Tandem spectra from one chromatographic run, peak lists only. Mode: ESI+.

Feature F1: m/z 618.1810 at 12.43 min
164.8167 ... 97
201.0495 ... 94
221.8401 ... 97
226.8062 ... 122
243.7910 ... 174
284.2660 ... 86
292.7956 ... 107
298.8351 ... 111
303.0872 ... 88
314.8577 ... 812
316.8580 ... 332
317.8568 ... 94
332.8603 ... 437
334.8564 ... 217
335.8632 ... 84
418.6761 ... 90
441.0227 ... 84
483.0507 ... 84
520.8936 ... 999
521.9133 ... 129
522.9006 ... 154
561.9044 ... 150
572.9918 ... 84
576.9265 ... 332
576.9758 ... 122
577.9257 ... 407
578.9232 ... 397
579.9201 ... 118
579.9887 ... 86
614.9640 ... 259
615.0670 ... 120
615.1832 ... 159
615.4507 ... 174
615.9540 ... 135
616.1018 ... 144
616.1859 ... 109

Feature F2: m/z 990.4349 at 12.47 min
158.8671 ... 82
226.8100 ... 270
300.7947 ... 61
314.8408 ... 59
324.8512 ... 58
328.8899 ... 66
381.6860 ... 63
441.0326 ... 58
455.0342 ... 67
466.2463 ... 93
467.2434 ... 67
530.9021 ... 186
531.9000 ... 81
558.8785 ... 201
559.8807 ... 100
560.8844 ... 79
574.1956 ... 62
574.9012 ... 75
589.8773 ... 85
590.8254 ... 54
590.8874 ... 999
591.8920 ... 301
592.8892 ... 56
593.8900 ... 65
646.0570 ... 56
704.0358 ... 55
719.3947 ... 102
787.3410 ... 55
862.8206 ... 56
869.0079 ... 546
870.0128 ... 405
871.0178 ... 249
925.1713 ... 56
986.9240 ... 221
987.9263 ... 113
988.9221 ... 61

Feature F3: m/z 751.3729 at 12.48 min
134.0095 ... 171
134.9021 ... 196
158.8687 ... 221
174.8945 ... 276
175.8510 ... 192
188.9663 ... 209
202.9714 ... 184
226.8076 ... 443
227.8165 ... 184
242.9330 ... 188
246.8239 ... 176
251.9851 ... 272
312.9413 ... 201
319.0229 ... 213
325.7912 ... 188
448.4337 ... 196
466.2404 ... 192
494.9691 ... 347
495.9825 ... 213
496.9897 ... 999
502.0358 ... 221
524.0031 ... 192
528.6853 ... 171
571.4676 ... 288
600.4815 ... 259
601.2226 ... 171
627.4952 ... 205
647.9037 ... 209
682.1570 ... 209
684.0110 ... 213
686.0122 ... 176
702.4006 ... 293
708.9148 ... 226
730.0065 ... 180
747.9590 ... 176
749.0596 ... 330

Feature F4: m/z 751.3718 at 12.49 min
169.0903 ... 272
212.9996 ... 318
216.0617 ... 311
216.7875 ... 285
226.8074 ... 856
238.0713 ... 285
242.7748 ... 318
243.7848 ... 266
311.0660 ... 279
313.0793 ... 318
344.7174 ... 285
412.5070 ... 311
430.6687 ... 272
433.5135 ... 311
465.9648 ... 279
466.2483 ... 473
468.2390 ... 266
494.9763 ... 733
496.9967 ... 999
499.0005 ... 285
523.0028 ... 376
542.6065 ... 279
557.5398 ... 292
598.5185 ... 272
601.1102 ... 272
615.9437 ... 305
631.0565 ... 311
633.0782 ... 298
684.0264 ... 551
684.9235 ... 272
684.9860 ... 298
708.9249 ... 428
709.0269 ... 292
725.0755 ... 285
736.5238 ... 305
747.4554 ... 337

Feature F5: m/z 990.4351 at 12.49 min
158.8807 ... 82
226.8090 ... 300
242.7733 ... 66
294.7466 ... 68
294.7747 ... 94
362.6986 ... 150
379.6743 ... 100
457.0168 ... 69
466.2419 ... 253
467.2430 ... 94
491.1049 ... 79
502.9275 ... 121
504.9234 ... 74
513.9295 ... 71
517.0186 ... 69
529.7742 ... 77
530.9047 ... 228
531.9069 ... 85
536.2495 ... 65
558.8893 ... 271
559.8834 ... 97
588.8108 ... 74
590.8875 ... 999
591.8862 ... 313
664.0301 ... 71
681.9438 ... 66
715.0034 ... 69
719.4105 ... 79
728.8834 ... 71
855.3075 ... 108
869.0043 ... 527
870.0064 ... 305
871.0013 ... 247
876.4704 ... 81
986.9328 ... 257
987.9415 ... 129

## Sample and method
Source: Cyanobacteria
Mass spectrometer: maXis
Preparation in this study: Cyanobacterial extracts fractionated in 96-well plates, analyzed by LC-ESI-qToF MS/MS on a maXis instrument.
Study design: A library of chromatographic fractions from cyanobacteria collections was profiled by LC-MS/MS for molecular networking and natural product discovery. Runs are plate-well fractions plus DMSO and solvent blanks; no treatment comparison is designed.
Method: LC-ESI-qToF MS/MS, maXis
Dataset: Cyanobacteria
Repository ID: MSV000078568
